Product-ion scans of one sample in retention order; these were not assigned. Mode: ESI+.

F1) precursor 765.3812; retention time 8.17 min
strong (>30%): 337.1035 451.2653
medium (5-30%): 338.1090 452.2689
weak (<5%): 453.2718

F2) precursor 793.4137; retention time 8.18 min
strong (>30%): 365.1344 451.2648
medium (5-30%): 366.1369 369.2949 452.2663
weak (<5%): 337.1034 453.2711 479.2627 775.5305

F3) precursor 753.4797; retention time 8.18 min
strong (>30%): 325.1974 451.2657 452.2675
medium (5-30%): 326.2025 753.4852
weak (<5%): 279.1696 395.1989 437.2491 453.2664 533.3582 695.3442 733.4397

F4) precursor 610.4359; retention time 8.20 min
strong (>30%): 117.0905 175.1315 233.1762 291.2130 395.3655 608.3677
medium (5-30%): 115.0746 176.1364 186.1253 313.1972 337.1036 349.2593 365.1373 389.2600 396.3664 397.3754 447.2851 601.4332

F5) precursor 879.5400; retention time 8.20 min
strong (>30%): 451.2663
medium (5-30%): 271.1223 452.2798 453.2757 625.2709 863.5839 864.5832
weak (<5%): 147.0489 179.1052 205.1454 337.1020 365.1280 432.9787 447.7447 563.2817 564.2822 655.4717 877.5728

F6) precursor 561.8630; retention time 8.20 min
strong (>30%): 261.1119 325.1979
medium (5-30%): 115.0732 118.1022 125.0014 133.0822 177.1119 229.1325 267.1408 297.1669 326.2015 355.2787 472.3165 485.2830 503.2968 553.3521 559.3749 559.4118

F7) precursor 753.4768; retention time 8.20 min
strong (>30%): 325.1932 451.2639 753.4855
medium (5-30%): 155.0878 175.1471 187.0736 255.1270 303.1586 304.1706 327.2197 441.2205 445.2346 452.2641 471.3159 631.4096 695.3546 751.3824 751.5085

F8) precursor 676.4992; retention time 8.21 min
strong (>30%): 337.1026 365.1354
medium (5-30%): 338.1108 366.1362
weak (<5%): 177.1110

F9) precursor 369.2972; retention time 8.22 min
strong (>30%): 369.2946
medium (5-30%): 105.0345 119.0935 134.0086 135.1168 137.0937 140.0427 158.9705 163.0249 177.0194 187.1374 205.1928 213.0509 224.0846 233.0217 254.2755 256.2957 335.2877

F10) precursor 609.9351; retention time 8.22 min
strong (>30%): 117.0908 175.1315 233.1749 234.1774 331.2069 395.3714 608.3700
medium (5-30%): 99.0820 115.0772 157.1228 186.1198 313.1930 365.1349 389.2493 396.3799 412.3716 447.2917 448.3028

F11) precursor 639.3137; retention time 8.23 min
strong (>30%): 325.1977 337.1040
medium (5-30%): 326.2019 338.1033 637.4280
weak (<5%): 105.0326 149.0586 339.1108 636.4075

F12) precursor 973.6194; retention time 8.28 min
strong (>30%): 973.6224
medium (5-30%): 495.2600 499.3752 547.3221 952.6309 954.6761
weak (<5%): 89.0582 109.1039 185.0886 213.0596 366.1454 439.1984 466.7412 517.2981 590.5788 740.3261 953.6512 969.6281

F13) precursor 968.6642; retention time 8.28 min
strong (>30%): 495.2581 951.6345 952.6395
medium (5-30%): 133.0838 149.0596 165.0878 221.1356 229.2175 257.0846 319.1149 420.8764 473.7500 566.7418 600.9423 635.3757 661.3871 953.6381 965.5504

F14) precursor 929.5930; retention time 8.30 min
strong (>30%): 337.1024 929.5898
medium (5-30%): 338.1006 411.3649 443.0657 457.4881 499.3785 587.2962 617.2903 909.6083 927.4638 927.5255 927.5840
weak (<5%): 101.0640 591.4240 640.0730 768.4632 842.5625

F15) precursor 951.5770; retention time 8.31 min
strong (>30%): 951.5751
medium (5-30%): 337.0977 424.4544 427.8278 451.4331 477.2368 479.2549 497.2724 497.3448 499.3843 505.9168 550.2300 553.9410 581.3252 603.2886 609.3185 617.3679 948.6166

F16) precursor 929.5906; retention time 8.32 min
strong (>30%): 929.5912
medium (5-30%): 185.1865 186.2118 283.1776 337.1028 427.0229 477.2289 495.7427 600.0903 908.6131 909.6107 910.6290 927.4583
weak (<5%): 99.0801 383.2065 400.4073 577.3982 618.0994

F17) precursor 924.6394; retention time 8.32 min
strong (>30%): 922.0099
medium (5-30%): 337.1031 429.2572 907.6141 908.6113 923.0085
weak (<5%): 141.1621 229.2102 273.2422 503.2880

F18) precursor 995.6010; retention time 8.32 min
strong (>30%): 995.6013
medium (5-30%): 149.0579 993.6414
weak (<5%): 157.1262 255.1635 261.1998 271.1118 277.2180 349.2742 360.7022 375.2966 467.2542 503.2967 511.3667 545.3707 561.7700 603.8234 717.7911

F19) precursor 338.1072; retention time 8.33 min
strong (>30%): 224.1274
medium (5-30%): 150.0926 152.1059 194.0830 195.0893 225.1318 336.2539
weak (<5%): 108.0831 109.0999 182.1143 196.0940

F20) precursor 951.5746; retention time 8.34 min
strong (>30%): 951.5718
medium (5-30%): 478.2153 479.2553 481.3608 580.2751
weak (<5%): 366.2442 410.3345 434.0119 473.2396 495.2798 565.3218 610.3097 627.4456 660.9720 667.5532 753.3348 766.8994 948.5828

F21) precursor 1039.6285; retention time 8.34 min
strong (>30%): 1039.6277
medium (5-30%): 352.7127 403.4775 411.3649 412.3639 436.7402 449.3134 528.2991 552.2917 571.2867 582.5237 591.4230 593.4205 612.2722 649.2940 687.3458 849.4255 862.0658

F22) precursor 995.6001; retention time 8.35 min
strong (>30%): 995.6010
weak (<5%): 99.0456 132.0720 133.1025 161.1366 421.7078 444.0789 516.2705 533.9025 535.2789 569.9335 600.7789 602.3045 667.9763 682.7009 721.4310 776.5977 802.0267

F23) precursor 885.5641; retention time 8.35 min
strong (>30%): 885.5643
medium (5-30%): 133.0858 185.1222 327.1925 417.2927 495.2503 571.2980 587.3042 849.7832 864.5856 882.4749
weak (<5%): 141.1624 275.1994 447.2318 701.8427 721.5890 865.5980 875.9070

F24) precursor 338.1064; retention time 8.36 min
strong (>30%): 224.1279
medium (5-30%): 95.0492 109.1048 137.0939 150.0897 152.1062 169.0638 195.0887 209.1023 224.1755 225.1322 336.2542
weak (<5%): 103.0570 110.0951 136.1092 150.0750 199.1177 254.1446

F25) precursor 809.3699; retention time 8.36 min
strong (>30%): 495.2555
medium (5-30%): 337.1053 496.2561 497.2629
weak (<5%): 338.1049

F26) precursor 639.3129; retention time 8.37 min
strong (>30%): 325.1958 337.1019
medium (5-30%): 117.0934 326.2024 338.1059 395.3664 637.4186
weak (<5%): 187.1480 201.1069 227.1221 247.2050 265.0675 269.1358 636.4261 637.3627

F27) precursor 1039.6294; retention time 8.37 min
strong (>30%): 1039.6338
medium (5-30%): 91.0567 119.0882 273.1590 370.7324 411.3650 449.3103 493.2474 495.2471 512.9196 527.2715 547.3445 549.2633 565.2923 568.3089 622.9642 655.8344 1036.6724

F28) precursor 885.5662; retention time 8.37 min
strong (>30%): 885.5638
medium (5-30%): 195.1160 285.2203 369.2951 413.3196 445.3180 461.3257 502.2503 538.7386 559.3652 591.3608 864.5899 883.4297 883.5042 883.6010
weak (<5%): 773.3433 852.6479 865.5897

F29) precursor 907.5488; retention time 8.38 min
strong (>30%): 907.5496
medium (5-30%): 369.2897 411.3595 429.2687 495.2616 597.2714
weak (<5%): 171.1037 175.0971 193.1241 409.3326 461.2358 461.2922 504.2697 575.9329 590.3554 604.5360 614.6022 905.5550

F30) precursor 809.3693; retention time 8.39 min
strong (>30%): 495.2546
medium (5-30%): 337.1029 338.1080 496.2573 497.2683
weak (<5%): 283.2653 375.2586 417.2849 790.5331

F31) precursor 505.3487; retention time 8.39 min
strong (>30%): 505.3447
medium (5-30%): 502.3811 503.3880
weak (<5%): 79.0479 95.0839 125.0218 135.0834 147.0800 151.1487 153.0190 171.0607 199.0184 213.1614 265.1418 315.1734 375.1975 385.1918 501.3660

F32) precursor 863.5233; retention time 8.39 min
strong (>30%): 863.5216
medium (5-30%): 199.0884 245.1394 273.2457 343.6979 399.2395 549.3055
weak (<5%): 100.0549 133.0869 291.2288 397.2434 430.2524 475.3092 609.3130 860.5253 860.5991 861.0424 861.4997

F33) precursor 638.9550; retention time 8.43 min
strong (>30%): 325.1969 337.1031
medium (5-30%): 117.0908 175.1341 233.1738 291.2150 313.1948 326.1996 338.1060 621.4077 637.4335
weak (<5%): 255.1571 389.2610 407.3072 411.3563 447.2933 505.3267 638.9577

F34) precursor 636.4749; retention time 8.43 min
strong (>30%): 325.1964 337.1031
medium (5-30%): 117.0905 149.0601 173.1173 175.1318 186.1224 231.1528 233.1732 234.1727 291.2133 313.1980 338.1019 349.2608 633.4238 633.4482
weak (<5%): 367.2730 495.2534

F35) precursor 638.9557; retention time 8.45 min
strong (>30%): 175.1319 325.1966 337.1036
medium (5-30%): 115.0751 117.0903 118.0928 157.1038 233.1728 291.2168 292.2196 326.2052 338.1064 349.2613 389.2465 447.2882 505.3324 637.3829
weak (<5%): 395.3699

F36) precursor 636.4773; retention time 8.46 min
strong (>30%): 117.0910 175.1317 233.1739 325.1949 337.1038
medium (5-30%): 115.0739 157.1199 186.1274 291.2147 326.2031 338.1096 349.2576 389.2543 425.3083 448.3017 545.3640 563.3685 634.4794

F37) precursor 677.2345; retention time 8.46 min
strong (>30%): 337.1024 365.1334 677.2331
medium (5-30%): 163.0741 366.1382 514.4063
weak (<5%): 105.0350 140.0719 158.0790 338.1062 512.4274 515.4109

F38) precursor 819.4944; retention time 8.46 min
strong (>30%): 819.4958
medium (5-30%): 173.1112 365.1347
weak (<5%): 133.0882 175.1055 187.1120 189.1064 203.1011 273.0815 365.4001 376.2789 400.2604 443.3870 479.3232 503.3101 531.3222 610.2600 621.4177

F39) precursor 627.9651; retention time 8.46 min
strong (>30%): 117.0926 325.1976
medium (5-30%): 157.1261 175.0752 175.1311 178.1277 181.1235 221.1380 233.1722 295.2214 326.1986 389.2526 395.3689 411.3547 412.3621 414.3840 465.3324 563.3717

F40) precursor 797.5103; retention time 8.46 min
strong (>30%): 797.5110
medium (5-30%): 106.0789 111.1177 133.0848 149.0591 164.9203 325.1895 337.1080 365.1341 366.1360 416.2538 445.3101 483.3870 495.2527 497.3675 595.8981 776.5247 795.5237

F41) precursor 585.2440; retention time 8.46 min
strong (>30%): 463.2088 585.2408
medium (5-30%): 102.0620 149.0571 163.0766 165.0920 173.0603 175.1119 185.0629 265.1385 309.0704 337.1087 338.1089 341.1678 365.1346 366.1385 464.1964 583.4240

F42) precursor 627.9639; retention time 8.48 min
strong (>30%): 117.0925 157.1207 175.1329 233.1741 325.1974
medium (5-30%): 163.1115 175.0792 279.2243 291.2177 295.2285 326.2036 369.2816 389.2445 393.3501 411.3683 419.2881 447.2899 625.4655

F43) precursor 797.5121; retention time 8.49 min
strong (>30%): 797.5155
medium (5-30%): 133.0836 149.0587 177.1117 601.3173
weak (<5%): 117.0940 179.1242 217.1113 323.0887 328.2101 328.7060 453.3505 459.2745 483.3865 497.2648 595.3320 776.5218 795.4966

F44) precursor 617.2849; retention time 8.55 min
strong (>30%): 617.2855
medium (5-30%): 108.0866 119.0912 133.0986 139.1144 149.0619 191.0792 209.1320 219.0911 221.1152 280.2318 315.0952 331.0687 393.3472 459.2735 543.2070 597.8431 615.4161

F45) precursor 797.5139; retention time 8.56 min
strong (>30%): 481.2738 797.5127
medium (5-30%): 125.0935 173.1175 178.1183 217.1044 337.1028 367.1096 482.2754 483.2865 483.3849 601.3165 602.3059 603.3171
weak (<5%): 219.1050 245.1874 642.4832 776.5461

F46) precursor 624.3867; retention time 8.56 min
strong (>30%): 180.9894 262.9939
medium (5-30%): 198.9978 223.1435 234.9973 237.0514 244.9800 281.0042 293.1092 319.0515 320.0603 375.1206 393.1294 393.3475 411.3525 449.1888 621.4235 622.3988

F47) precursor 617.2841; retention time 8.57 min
strong (>30%): 617.2857
medium (5-30%): 95.0853 167.0742 177.1092 203.0546 299.1774 317.1737 411.3663 415.2736 431.0992 488.1620 543.2137 561.2384 599.4265 615.4160 615.4789
weak (<5%): 143.0875 253.1340

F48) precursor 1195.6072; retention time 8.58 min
strong (>30%): 617.2855 618.2898
medium (5-30%): 601.3123 619.2855
weak (<5%): 602.3114

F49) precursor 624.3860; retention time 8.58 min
strong (>30%): 180.9897 262.9931
medium (5-30%): 198.9990 219.0089 234.9986 237.0497 244.9817 291.0641 293.1089 319.0581 325.1962 337.0622 393.1282 449.2001 481.2633 621.4093 622.4160
weak (<5%): 413.3582

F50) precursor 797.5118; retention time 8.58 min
strong (>30%): 481.2749 797.5140
medium (5-30%): 337.1045 338.1063 482.2770 601.3129
weak (<5%): 217.1040 323.0849

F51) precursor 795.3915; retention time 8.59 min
strong (>30%): 337.1026 481.2748
medium (5-30%): 338.1079 479.2589 482.2768 775.5322
weak (<5%): 141.1634 185.1918 483.2782 483.3793 601.3206

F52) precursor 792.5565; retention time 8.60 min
strong (>30%): 337.1031 481.2750
medium (5-30%): 217.1025 273.2424 338.1060 459.2699 479.2633 482.2839 601.3087 775.5281 776.5466
weak (<5%): 175.1032 177.1181 317.2734 327.1909 385.2409 415.2371 480.2597

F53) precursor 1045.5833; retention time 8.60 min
strong (>30%): 601.3083 602.3127
medium (5-30%): 468.2513 603.3155 1041.5046
weak (<5%): 155.1075 186.1265 467.2540 469.3444 504.2786 552.5530 586.8887 713.6479 736.7632 746.9398 750.2299 757.3673 844.5947

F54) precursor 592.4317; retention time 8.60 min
strong (>30%): 180.9882 237.0520 262.9948 293.1159 319.0565 375.1211 393.1325 449.1896 505.2602 579.3279
medium (5-30%): 199.0036 234.9980 281.0048 337.0663 349.1743 411.3609 429.3758 523.2626

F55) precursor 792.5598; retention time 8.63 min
strong (>30%): 337.1024 479.2600 481.2783 775.5288
medium (5-30%): 89.0629 229.2131 273.2383 449.3055 459.2652 480.2626 482.2767 601.3045 776.5351 777.5597 789.4670 789.5513 790.4918 790.5478

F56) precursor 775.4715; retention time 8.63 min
strong (>30%): 775.4694
medium (5-30%): 127.0768 135.1159 141.1660 184.0792 236.1393 253.0298 276.2440 300.2987 337.1050 342.2946 365.1318 678.6013 772.4672 773.4113 773.5219
weak (<5%): 267.0517 431.3101

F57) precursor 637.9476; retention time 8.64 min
strong (>30%): 325.1986 326.2020 337.1017
medium (5-30%): 115.0749 133.0858 145.0830 175.1323 185.1230 197.1124 231.1591 233.1752 338.1123 387.2307 427.2239 443.3497 619.4012 635.4346 636.4052

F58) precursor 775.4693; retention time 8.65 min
strong (>30%): 775.4698
medium (5-30%): 85.1035 141.1641 245.0662 335.2198 337.1040 365.1364 417.2312 429.2609 435.2179 472.3686 772.4100 773.4119 773.4805
weak (<5%): 143.1723 193.0840 351.1296 673.3431

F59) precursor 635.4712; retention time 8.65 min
strong (>30%): 115.0741 325.1970 337.1039
medium (5-30%): 117.0903 147.1222 173.1195 175.0984 175.1329 185.1157 191.1261 231.1607 233.1730 251.1838 289.1964 387.2403 577.2246 633.2979 633.4001

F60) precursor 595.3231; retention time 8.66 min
strong (>30%): 180.9886 262.9944
medium (5-30%): 99.0100 152.9953 155.0689 162.9791 199.0017 216.9870 235.0000 237.0520 244.9854 263.9974 275.0663 293.1161 319.0565 375.1188 393.1266 449.1941

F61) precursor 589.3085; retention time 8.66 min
strong (>30%): 245.0997 379.2091 397.2202 589.3095
medium (5-30%): 143.0354 189.0393 209.0566 210.0618 227.0869 265.1139 293.0697 295.1458 309.0573 323.1459 398.2208 411.3561 533.2498 587.3961

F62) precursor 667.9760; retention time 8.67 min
strong (>30%): 117.0914 175.1337 233.1720 283.2621 325.1998 365.1338 665.4361 666.4376
medium (5-30%): 118.0969 176.1346 186.1265 263.1274 284.2588 291.2242 366.1373 371.2382 389.2433 408.3043

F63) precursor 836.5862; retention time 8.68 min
strong (>30%): 819.5640 833.5524 834.5667
medium (5-30%): 133.0897 141.1576 184.0741 211.1320 226.9465 227.1170 275.1820 301.1059 337.1109 455.2720 495.2907 575.4994 601.3190 783.8859 820.5414

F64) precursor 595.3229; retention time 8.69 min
strong (>30%): 180.9890 262.9924
medium (5-30%): 99.0092 152.9953 155.0674 199.0013 209.0555 219.0029 234.9971 237.0507 244.9845 291.0658 319.0593 337.1068 393.1335 412.3172 413.3869 449.2004

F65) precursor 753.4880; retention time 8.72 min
strong (>30%): 753.4907
medium (5-30%): 103.0397 135.1205 177.1032 177.1673 228.1380 235.2015 279.0640 355.2153 367.1109 401.2786 436.2166 445.3122 553.4625 567.6059 639.4752 750.9493 751.5011

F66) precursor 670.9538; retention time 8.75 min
strong (>30%): 117.0904 670.9506
medium (5-30%): 99.0777 163.0721 175.1329 186.1237 233.1772 291.2175 313.1923 325.1966 365.1350 366.1393 389.2493 447.2873 448.3045 505.3319 621.4239 669.3497

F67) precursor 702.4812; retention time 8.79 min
strong (>30%): 702.4821
medium (5-30%): 133.0862 163.0745 175.1344 189.1156 365.1352 505.3268 688.4757
weak (<5%): 108.0881 227.1320 231.0605 310.2769 321.0598 337.0963 350.0658 389.2511 615.3824 688.4387

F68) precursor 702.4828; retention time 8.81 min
strong (>30%): 702.4811
medium (5-30%): 141.1635 163.0704 185.1533 233.1609 233.1825 303.0442 309.2723 313.2119 321.1262 337.1089 349.0557 365.1336 398.7801 447.2971 687.4778 688.4766 700.4735

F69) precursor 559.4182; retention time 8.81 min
strong (>30%): 559.4193
medium (5-30%): 122.1051 149.0537 153.0902 157.0140 165.0950 185.1279 195.0619 207.1377 209.1471 219.0692 221.1063 227.1642 237.0762 325.1943 540.4849 556.3809 557.3823

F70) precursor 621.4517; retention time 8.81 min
strong (>30%): 87.0446 145.1090 156.0899 157.1467 203.1257 221.1372 287.1758 303.2347 307.1180 309.2799 310.2791 317.2468 358.2585 383.2058 411.3613 619.3109 619.3874 619.4329

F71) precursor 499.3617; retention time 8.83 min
strong (>30%): 499.3669
medium (5-30%): 86.0592 145.0858 171.0284 195.1011 224.1521 225.1567 227.1410 236.1760 261.1080 263.1566 397.3503 402.1814 455.3196
weak (<5%): 188.0990 193.0536 420.3629 441.2235

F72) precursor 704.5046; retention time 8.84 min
strong (>30%): 365.1347 687.4791 701.4735 702.4816
medium (5-30%): 163.0775 175.0975 175.1333 199.1332 265.1629 369.0798 377.3090 479.1941 505.3670 547.3153 679.4534 688.4962 689.4978 702.4254

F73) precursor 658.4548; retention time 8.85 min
strong (>30%): 658.4589
medium (5-30%): 89.0601 157.1224 185.1987 643.4537 655.4554
weak (<5%): 91.0613 117.0710 163.0555 177.1035 201.1562 211.1015 247.2040 311.2793 388.2333 455.3981 532.3389 553.2940

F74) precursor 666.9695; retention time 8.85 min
strong (>30%): 365.1364 665.4335
medium (5-30%): 115.0763 117.0895 163.0771 175.1333 185.1161 231.1589 233.1725 234.1781 255.1640 325.1963 564.3719
weak (<5%): 123.0850 235.1660 313.1955 326.2075 660.4378

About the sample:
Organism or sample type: Homo sapiens
Instrument: maXis
Study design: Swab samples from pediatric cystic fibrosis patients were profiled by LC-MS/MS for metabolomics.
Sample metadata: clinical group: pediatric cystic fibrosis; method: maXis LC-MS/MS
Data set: Pediatric CF samples
Keywords: Cystic fibrosis, pediatric
